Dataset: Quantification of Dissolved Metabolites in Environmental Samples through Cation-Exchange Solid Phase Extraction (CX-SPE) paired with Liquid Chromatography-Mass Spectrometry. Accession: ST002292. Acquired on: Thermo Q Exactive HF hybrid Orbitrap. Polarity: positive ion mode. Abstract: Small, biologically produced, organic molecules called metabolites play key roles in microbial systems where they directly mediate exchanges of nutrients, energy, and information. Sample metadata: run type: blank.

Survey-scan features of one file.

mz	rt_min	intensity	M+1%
512.504	2.99	2.5e4	-
371.327	2.99	2.3e4	-
139.098	2.99	2.2e4	-
315.301	2.99	2.1e4	-
366.211	2.99	2.0e4	-
492.324	3.00	6.0e4	-
245.079	3.00	2.1e4	-
246.134	3.00	2.0e4	-
663.454	3.00	2.0e4	-
251.985	3.00	1.9e4	-
536.166	3.00	1.8e4	-
247.166	3.00	1.8e4	-
158.118	3.00	1.6e4	-
358.234	3.02	2.6e4	-
170.027	3.02	2.3e4	-
406.939	3.02	2.3e4	-
244.264	3.02	2.1e4	-
178.986	3.04	2.6e4	-
216.095	3.05	2.7e4	-
331.202	3.05	1.9e4	-
98.061	3.07	2.1e4	-
177.114	3.07	1.9e4	-
149.060	3.07	1.7e4	-
721.508	3.08	6.1e4	-
65.027	3.08	5.8e4	-
211.294	3.08	2.5e4	-
318.301	3.08	2.4e4	-
127.062	3.08	1.8e4	-
100.087	3.08	1.8e4	-
270.155	3.10	9.0e4	-
112.062	3.10	4.8e4	-
298.186	3.10	4.6e4	-
120.056	3.10	3.0e4	-
210.185	3.10	2.1e4	-
245.096	3.12	2.2e4	-
240.142	3.12	2.2e4	-
410.374	3.12	1.9e4	-
102.055	3.12	1.7e4	-
382.201	3.13	1.7e4	-
131.075	3.15	5.3e4	-
